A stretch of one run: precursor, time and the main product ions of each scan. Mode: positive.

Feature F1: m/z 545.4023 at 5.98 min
MAJOR [> 15 %]	545.4034
MINOR [≤ 15 %]	123.0417	123.0796	137.0581	149.1349	163.1134	165.0537	179.0673	179.1052	181.0823	191.0697	195.0994	197.0769	209.0769	211.0944	221.1108	251.1024	255.1181	267.1199	329.1629	489.3887	543.4000

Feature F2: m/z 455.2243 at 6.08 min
MAJOR [> 15 %]	95.0849	97.0637	109.0998	123.0411	123.0786	137.0579	153.0864	165.0502	179.0677	181.0796	193.0811	195.0981	197.0718	209.0776	221.1125	223.0930	237.1091	253.1428	255.1195	267.1185	323.1481	325.1618

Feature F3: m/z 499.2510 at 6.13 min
MAJOR [> 15 %]	97.0636	123.0409	123.0794	125.0207	137.0562	177.0898	179.0677	179.1056	181.0825	183.0645	193.0814	195.1002	209.0785	223.0913	237.1124	251.0862	251.1261	267.1192	277.1422	309.1676	325.1643	369.1904

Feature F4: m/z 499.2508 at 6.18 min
MAJOR [> 15 %]	97.0649	121.0626	123.0414	123.0770	137.0560	179.0684	179.1053	181.0842	193.0851	193.1189	195.1020	197.0792	209.0759	235.1295	237.1090	239.0862	253.1037	253.1359	255.1207	293.1305	295.1479	311.1429

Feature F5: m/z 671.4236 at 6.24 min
MAJOR [> 15 %]	123.0413	360.2135	361.2184	407.2406	671.4248
MINOR [≤ 15 %]	137.0557	151.0734	181.0826	193.0833	209.0780	237.1105	255.1213	267.1227	279.1584	295.1509	311.1475	313.1631	329.1576	351.1760	369.1924	408.2434	443.2111

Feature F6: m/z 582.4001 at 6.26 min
MAJOR [> 15 %]	123.0410	169.0487	179.0328	202.1210	204.1374	230.1168	232.1329	233.1364	248.1281	258.1118	260.1265	276.1232	294.1329	302.1031	304.1178	322.1289
MINOR [≤ 15 %]	136.0748	203.1085	231.1210	277.1238	295.1507	323.1371

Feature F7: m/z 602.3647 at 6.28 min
MAJOR [> 15 %]	602.3653
MINOR [≤ 15 %]	123.0411	137.0573	181.0822	193.0803	209.0786	237.1056	251.1138	253.1062	255.1152	267.1181	279.0968	283.1150	295.1160	295.1500	303.1574	329.1575	341.1565	353.1765	546.3033	547.3081	548.3117

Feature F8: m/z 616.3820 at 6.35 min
MAJOR [> 15 %]	616.3823
MINOR [≤ 15 %]	123.0411	125.0204	137.0554	165.0524	179.0678	181.0826	195.0973	197.0789	209.0782	223.0928	246.1501	253.1391	255.1200	311.1460	329.1551	341.1567	486.2418	560.3176	561.3220	562.3361	563.3364

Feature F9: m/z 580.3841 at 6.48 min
MAJOR [> 15 %]	302.1755	330.1698	362.2339	404.2466	478.3178	580.3828
MINOR [≤ 15 %]	123.0414	137.0578	181.0815	193.0830	195.0992	197.0783	209.0781	237.1105	293.1376	293.1725	295.1515	311.1430	323.1468	348.1799	376.2450	524.3231

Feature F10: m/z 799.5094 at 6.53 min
MAJOR [> 15 %]	279.1565	407.2403	488.2982	663.4060	799.5090
MINOR [≤ 15 %]	123.0403	137.0568	151.0728	181.0818	195.1003	197.0774	219.1234	237.1100	253.1045	295.1496	360.2154	385.1844	408.2417	455.2231	489.3040	664.4131	665.4122

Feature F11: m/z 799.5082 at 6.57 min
MAJOR [> 15 %]	407.2411	488.2983	799.5071
MINOR [≤ 15 %]	123.0404	137.0565	179.0671	181.0830	195.0998	209.0748	223.0929	253.1036	255.1221	267.1248	295.1521	311.1500	360.2159	367.1740	408.2444	425.2113	489.3026	578.3506	663.4130

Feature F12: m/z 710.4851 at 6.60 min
MAJOR [> 15 %]	123.0414	193.0821	195.0989	237.1092	255.1185	256.1325	284.1275	286.1468	302.1392	312.1249	314.1368	330.1326	346.1261	348.1435	358.1269	358.2037	374.1237	376.1412	386.1951	387.1992	404.2075	460.2691

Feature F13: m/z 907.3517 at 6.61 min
MAJOR [> 15 %]	651.4092	907.3514
MINOR [≤ 15 %]	123.0418	137.0560	181.0807	195.0986	197.0768	211.0930	221.0803	237.1102	239.1237	249.1129	255.1217	267.1200	269.1458	407.2407	459.2145	471.2202	481.2351	515.2469	652.4174	905.5555

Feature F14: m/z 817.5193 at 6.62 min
MAJOR [> 15 %]	817.5206
MINOR [≤ 15 %]	123.0400	137.0558	181.0820	193.0828	195.1008	197.0775	209.0779	237.1088	255.1199	267.1214	269.1367	295.1493	309.1676	369.1873	381.1892	385.1802	427.2298	443.2163	455.2291	473.2272	815.3978

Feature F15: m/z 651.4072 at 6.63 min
MAJOR [> 15 %]	649.3921	651.4077
MINOR [≤ 15 %]	123.0397	137.0563	177.0895	181.0812	183.0621	191.0668	193.0833	195.0987	209.0779	237.1100	255.1193	279.1560	295.1492	323.1455	329.1550	349.1997	593.3276	595.3457	596.3471	649.3066

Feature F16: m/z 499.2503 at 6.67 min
MAJOR [> 15 %]	123.0407	137.0547	164.0805	177.0889	179.0683	179.1021	181.0843	193.0828	195.0991	197.0785	209.0764	223.0926	237.1073	239.0890	251.1597	253.1023	255.1218	283.1156	295.1503	311.1448	369.1852	499.2513

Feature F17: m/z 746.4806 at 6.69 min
MAJOR [> 15 %]	744.4660	746.4816
MINOR [≤ 15 %]	123.0405	137.0574	181.0830	195.0985	197.0777	209.0783	255.1196	688.4063	689.4141	690.4191	691.4266

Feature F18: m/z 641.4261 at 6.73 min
MAJOR [> 15 %]	187.0742	215.0691	233.0801	243.0642	261.0760	261.1482	289.1428	290.1458	317.1377	318.1415	363.2162	391.2117
MINOR [≤ 15 %]	173.0585	216.0732	235.0954	275.1285	279.0856	307.0800	307.1545	335.1473	364.2199	392.2159

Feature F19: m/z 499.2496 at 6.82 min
MAJOR [> 15 %]	123.0407	123.0794	137.0564	179.0662	179.1042	181.0845	193.0840	195.0959	197.0783	209.0791	223.0944	235.1273	237.1086	251.1255	253.1427	255.1214	267.1193	295.1516	309.1674	353.1910	369.1859	499.2523

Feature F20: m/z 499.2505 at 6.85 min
MAJOR [> 15 %]	123.0408	137.0562	177.0867	179.0660	179.1043	181.0830	183.0607	195.0988	209.0777	211.0948	223.0938	235.1301	237.1097	239.0883	251.1271	253.1042	255.1174	293.1367	295.1526	369.1856	497.2516	499.2483

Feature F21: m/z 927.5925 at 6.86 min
MAJOR [> 15 %]	407.2385	616.3798	927.5916
MINOR [≤ 15 %]	123.0419	137.0575	151.0734	181.0824	197.0789	209.0774	211.0925	219.1226	253.1015	255.1176	266.1475	279.1535	347.2074	408.2445	425.2114	441.2097	469.2025	617.3748	663.4117

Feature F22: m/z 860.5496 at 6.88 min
MAJOR [> 15 %]	860.5495
MINOR [≤ 15 %]	123.0414	804.4871	805.4902	858.5333

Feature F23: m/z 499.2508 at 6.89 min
MAJOR [> 15 %]	121.0620	123.0413	137.0558	163.0708	165.0509	177.0888	181.0827	183.0631	193.0848	195.0986	197.0764	209.0782	235.1307	237.1088	239.0872	251.1261	253.1014	253.1425	255.1231	281.1361	295.1523	309.1634

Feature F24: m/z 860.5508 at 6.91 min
MAJOR [> 15 %]	858.5355	860.5496
MINOR [≤ 15 %]	802.4725	804.4869	805.4885

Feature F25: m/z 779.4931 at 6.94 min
MAJOR [> 15 %]	777.4761	779.4918
MINOR [≤ 15 %]	123.0417	137.0572	181.0843	193.0821	197.0788	209.0773	721.4123	723.4311	724.4338

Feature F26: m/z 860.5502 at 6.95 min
MAJOR [> 15 %]	858.5344	860.5505
MINOR [≤ 15 %]	123.0404	137.0569	164.0777	179.0674	181.0816	195.1005	197.0776	209.0774	221.1130	237.1092	251.1245	255.1198	269.1356	369.1872	397.1824	441.2162	443.2254	471.2242	499.2463	804.4822

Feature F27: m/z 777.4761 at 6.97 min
MAJOR [> 15 %]	777.4759
MINOR [≤ 15 %]	123.0410	137.0565	181.0825	193.0829	209.0762	211.0946	237.1096	251.1281	255.1213	329.1613	385.1835	399.1948	403.1952	405.2271	407.2423	649.3540	703.4033	721.4132	722.4185	723.4324	724.4374

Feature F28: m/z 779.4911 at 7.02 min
MAJOR [> 15 %]	777.4775	779.4902
MINOR [≤ 15 %]	123.0398	137.0573	181.0826	193.0814	197.0740	223.0932	237.1085	253.1040	255.1215	267.1172	293.1380	311.1423	325.1613	329.1544	367.1796	387.1992	397.1868	415.1971	443.2263	723.4280

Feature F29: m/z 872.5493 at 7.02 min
MAJOR [> 15 %]	872.5493
MINOR [≤ 15 %]	123.0406	137.0560	181.0823	195.0983	209.0770	211.0948	237.1083	253.1422	255.1165	267.1182	271.1137	295.1501	311.1479	329.1567	341.1563	369.1854	459.2213	791.4973	816.4854	817.4971	818.5065

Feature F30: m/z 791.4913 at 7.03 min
MAJOR [> 15 %]	791.4913
MINOR [≤ 15 %]	661.3588	679.3633	735.4277	736.4326	737.4357

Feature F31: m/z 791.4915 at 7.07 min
MAJOR [> 15 %]	791.4916
MINOR [≤ 15 %]	661.3594	735.4297	736.4371

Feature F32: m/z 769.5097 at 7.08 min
MAJOR [> 15 %]	123.0415	137.0555	181.0837	193.0830	223.0924	237.1101	241.0849	269.0793	287.0909	295.1497	315.0862	315.1575	333.0985	343.1521	371.1499	379.0994	389.1605	417.2280	445.2216	446.2238	491.2995	767.4756

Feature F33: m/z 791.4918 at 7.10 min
MAJOR [> 15 %]	791.4915
MINOR [≤ 15 %]	123.0406	279.1566	661.3552	735.4283	736.4326

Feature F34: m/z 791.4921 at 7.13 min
MAJOR [> 15 %]	791.4915
MINOR [≤ 15 %]	121.0652	123.0402	137.0553	181.0803	195.1011	197.0773	209.0782	211.0930	253.1055	255.1205	265.1058	267.1198	271.1156	295.1519	399.2001	415.1921	427.1922	661.3588	735.4250	736.4297	737.4423

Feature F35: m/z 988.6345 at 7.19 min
MAJOR [> 15 %]	988.6353
MINOR [≤ 15 %]	123.0388	137.0572	193.0833	195.0998	197.0771	209.0823	237.1116	253.1077	281.1350	283.1128	309.1675	311.1426	341.1525	357.1499	455.2205	541.2715	555.2782	930.5474	932.5798	933.5845	986.6221

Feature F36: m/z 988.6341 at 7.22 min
MAJOR [> 15 %]	986.6178	988.6347
MINOR [≤ 15 %]	123.0402	137.0576	209.0822	237.1095	255.1222	309.1685	325.1667	441.2070	932.5724	933.5739

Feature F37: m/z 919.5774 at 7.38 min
MAJOR [> 15 %]	919.5772
MINOR [≤ 15 %]	123.0401	137.0569	164.0802	181.0844	197.0779	209.0773	221.1162	237.1104	239.1244	251.1255	253.1017	255.1203	325.1613	341.1588	351.1777	413.1844	427.2219	443.2208	501.2313	863.5067	864.5173

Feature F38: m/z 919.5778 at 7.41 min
MAJOR [> 15 %]	919.5776
MINOR [≤ 15 %]	123.0415	137.0566	181.0847	195.0983	209.0811	223.0916	255.1238	369.1880	499.2564	863.5143	864.5186

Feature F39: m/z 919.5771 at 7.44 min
MAJOR [> 15 %]	919.5778
MINOR [≤ 15 %]	123.0398	181.0857	193.0815	195.0994	197.0800	209.0780	211.0948	237.1142	239.1205	251.1247	255.1183	279.1584	325.1631	385.1840	407.2458	443.2274	459.2186	471.2216	517.2632	863.5175	864.5165

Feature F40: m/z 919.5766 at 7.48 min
MAJOR [> 15 %]	919.5763
MINOR [≤ 15 %]	122.0943	123.0412	137.0567	181.0822	183.0621	193.0835	195.0939	197.0765	209.0770	211.0940	237.1081	251.1207	253.1012	255.1182	267.1162	387.2003	425.2136	863.5112	864.5101	916.4949	917.4431

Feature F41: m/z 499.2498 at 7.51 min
MAJOR [> 15 %]	121.0620	123.0402	137.0553	163.0721	165.0519	179.0665	181.0822	183.0613	193.0836	195.0979	197.0777	209.0771	223.0920	235.1324	237.1092	253.1042	253.1389	255.1204	267.1229	295.1532	309.1663	497.2478

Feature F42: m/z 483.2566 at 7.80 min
MAJOR [> 15 %]	122.0960	123.0401	137.0568	163.0735	165.0519	177.0892	179.0691	181.0825	193.0831	195.0988	209.0788	223.0934	235.1312	237.1096	267.1198	277.1413	279.1200	295.1533	297.1326	351.1805	481.2446	483.2626

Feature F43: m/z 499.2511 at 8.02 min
MAJOR [> 15 %]	121.0608	123.0412	137.0557	163.0740	165.0515	177.0895	179.0676	181.0832	183.0618	193.0825	195.0987	197.0787	209.0756	223.0925	235.1314	237.1071	251.1238	253.1041	255.1195	267.1177	269.1352	295.1503

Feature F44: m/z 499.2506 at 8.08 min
MAJOR [> 15 %]	121.0616	123.0418	137.0585	138.0647	139.0734	177.0855	179.0661	181.0828	195.0966	197.0756	209.0789	223.0943	235.1281	237.1091	251.1277	253.1403	255.1207	295.1494	309.1661	367.1701	497.2700	499.2557

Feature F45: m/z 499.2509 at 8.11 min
MAJOR [> 15 %]	121.0599	123.0403	137.0563	181.0833	193.0825	195.0991	197.0785	209.0781	221.1136	223.0919	235.1282	237.1095	251.1220	253.1033	253.1382	255.1194	293.1399	295.1519	309.1663	367.1714	369.1869	499.2521

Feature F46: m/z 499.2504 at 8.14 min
MAJOR [> 15 %]	121.0605	123.0409	137.0557	179.0671	181.0820	183.0623	193.0828	195.0987	197.0765	209.0771	223.0941	235.1276	237.1072	251.1230	253.1034	255.1169	268.1204	293.1419	295.1517	311.1450	367.1717	369.1846

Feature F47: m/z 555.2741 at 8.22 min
MAJOR [> 15 %]	123.0407	137.0556	179.0663	181.0816	193.0828	195.0993	197.0751	209.0764	223.0921	235.1308	237.1086	251.1245	255.1174	267.1184	295.1146	307.1512	309.1342	309.1623	311.1457	313.1601	325.1621	553.2941

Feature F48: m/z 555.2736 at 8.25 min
MAJOR [> 15 %]	121.0605	123.0407	137.0561	179.0650	179.1027	181.0809	193.0810	195.0969	197.0779	209.0773	223.0940	237.1091	251.1238	253.1027	255.1174	277.1378	293.1310	295.1502	309.1288	309.1641	311.1440	555.2740

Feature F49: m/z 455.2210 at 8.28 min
MAJOR [> 15 %]	121.0609	123.0403	137.0563	165.0503	177.0870	179.0670	181.0815	193.0811	195.0970	197.0770	209.0783	211.0929	223.0943	235.0925	251.0880	265.1044	267.1180	269.1317	295.1511	309.1303	325.1609	455.2250

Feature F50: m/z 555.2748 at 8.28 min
MAJOR [> 15 %]	123.0410	137.0556	179.0668	181.0817	195.0985	205.0832	209.0757	223.0923	235.1286	237.1093	251.0853	251.1231	253.1049	255.1192	267.1201	279.1189	293.1364	295.1507	309.1310	311.1424	313.1610	553.2838

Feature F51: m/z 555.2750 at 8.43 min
MAJOR [> 15 %]	122.0954	123.0410	137.0565	181.0828	183.0611	193.0829	195.0992	197.0748	209.0771	223.0933	237.1091	251.1234	253.1395	255.1208	265.1049	267.1193	279.1198	293.1331	295.1554	307.1545	311.1439	553.4766

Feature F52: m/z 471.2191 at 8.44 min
MAJOR [> 15 %]	123.0417	137.0545	163.0722	165.0527	179.0674	179.1031	181.0824	183.0610	193.0818	195.0973	197.0765	207.1012	209.0773	223.0908	225.0722	237.1076	255.1205	265.1003	267.1174	311.1443	469.2428	471.2177

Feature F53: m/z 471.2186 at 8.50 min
MAJOR [> 15 %]	121.0606	123.0395	137.0574	165.0527	179.1054	181.0830	193.0851	197.0777	207.0974	209.0777	221.1143	223.0923	235.1311	237.1090	253.1399	255.1185	267.1190	281.1369	283.1146	469.2362	471.2204
MINOR [≤ 15 %]	183.0643

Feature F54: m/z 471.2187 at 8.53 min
MAJOR [> 15 %]	121.0589	123.0402	137.0552	165.0862	179.0660	179.1020	181.0798	193.0818	195.1001	197.0771	207.1001	209.0775	221.1105	223.0938	225.0727	249.1089	255.1210	267.1197	283.1139	295.1470	341.1547	469.2381

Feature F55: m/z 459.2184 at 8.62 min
MAJOR [> 15 %]	123.0393	137.0558	181.0824	183.0611	255.1201	269.1352	457.3526
MINOR [≤ 15 %]	121.0630	138.0644	139.0691	179.0688	195.0986	197.0795	209.0784	211.0923	223.0922	237.1073	251.1220	253.1016	253.1414	329.1599	401.2646

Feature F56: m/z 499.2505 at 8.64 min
MAJOR [> 15 %]	121.0630	123.0409	137.0561	163.0739	177.0858	179.0663	181.0844	193.0835	195.1000	197.0763	209.0773	223.0939	235.1306	237.1097	253.1040	253.1403	255.1192	267.1214	295.1527	311.1481	497.2742	499.2502

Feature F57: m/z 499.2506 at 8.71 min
MAJOR [> 15 %]	121.0617	123.0409	137.0567	179.1030	181.0841	193.0826	195.0964	197.0782	209.0764	223.0935	235.1302	237.1073	251.1236	253.1004	253.1387	255.1198	267.1203	295.1516	311.1473	369.1845	497.2698	499.2486

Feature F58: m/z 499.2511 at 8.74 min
MAJOR [> 15 %]	121.0604	123.0415	137.0576	177.0886	179.0683	181.0838	193.0821	195.0993	209.0799	223.0918	235.1314	237.1098	251.1236	253.1045	255.1205	267.1179	281.1371	295.1511	309.1684	311.1480	497.2681	499.2528

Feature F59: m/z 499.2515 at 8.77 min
MAJOR [> 15 %]	121.0609	123.0411	137.0562	164.0802	179.0672	181.0826	193.0809	195.0971	197.0781	209.0782	221.1168	223.0946	235.1296	237.1116	251.1244	253.1010	255.1209	295.1507	309.1687	367.1716	369.1881	497.2686

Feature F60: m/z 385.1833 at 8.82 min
MAJOR [> 15 %]	121.0611	123.0403	137.0558	138.0620	165.0533	179.0679	181.0841	183.0633	195.0996	197.0775	209.0784	225.0749	237.1127	255.1208	383.1992
MINOR [≤ 15 %]	125.0199	139.0730	179.1046	251.0934	253.1046	295.1533	385.1888

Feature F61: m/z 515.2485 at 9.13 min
MAJOR [> 15 %]	123.0414	137.0563	138.0645	158.9651	165.0530	179.0667	179.1041	181.0842	183.0635	193.0822	195.0996	197.0791	209.0773	235.1309	237.1098	253.1399	255.1203	267.1221	269.1363	295.1528	297.1347	513.2736

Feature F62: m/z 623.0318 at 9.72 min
MAJOR [> 15 %]	475.9922	477.9869	540.0056	558.0209	623.0316
MINOR [≤ 15 %]	290.9272	291.9391	311.9457	329.9601	331.9513	351.9630	352.9598	353.9589	393.9688	413.9757	415.9744	455.9926	457.9843	478.9948	541.0114	559.0106

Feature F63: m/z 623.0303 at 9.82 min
MAJOR [> 15 %]	455.9892	475.9943	477.9893	540.0056	558.0182	623.0334
MINOR [≤ 15 %]	269.9349	291.9337	309.9544	311.9502	331.9525	351.9633	352.9446	353.9503	391.9766	393.9669	395.9665	411.9904	413.9760	415.9772	457.9817	541.0048

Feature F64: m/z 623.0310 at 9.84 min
MAJOR [> 15 %]	393.9690	413.9811	455.9866	475.9931	477.9904	540.0079	558.0190	623.0323
MINOR [≤ 15 %]	186.9643	274.9292	290.0152	290.9320	329.9566	331.9510	351.9627	395.9633	414.9653	415.9707	435.2357	478.9821	541.0120	602.0207

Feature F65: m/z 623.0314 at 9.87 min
MAJOR [> 15 %]	331.9554	413.9772	475.9896	477.9913	540.0074	558.0131	623.0340
MINOR [≤ 15 %]	247.9333	289.9406	292.9302	311.9498	351.9623	353.9552	371.9725	393.9725	411.9871	415.9679	455.9850	457.9807	541.0035	559.0231

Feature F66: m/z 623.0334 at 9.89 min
MAJOR [> 15 %]	393.9698	455.9884	475.9942	477.9891	540.0026	558.0203	623.0334
MINOR [≤ 15 %]	248.9779	289.9425	292.9249	329.9603	331.9569	351.9561	353.9545	395.9589	413.9780	414.9561	415.9700	416.9540	478.9955	494.0050	541.0103

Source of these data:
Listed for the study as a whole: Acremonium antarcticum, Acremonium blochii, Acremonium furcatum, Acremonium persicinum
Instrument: impact HD
Preparation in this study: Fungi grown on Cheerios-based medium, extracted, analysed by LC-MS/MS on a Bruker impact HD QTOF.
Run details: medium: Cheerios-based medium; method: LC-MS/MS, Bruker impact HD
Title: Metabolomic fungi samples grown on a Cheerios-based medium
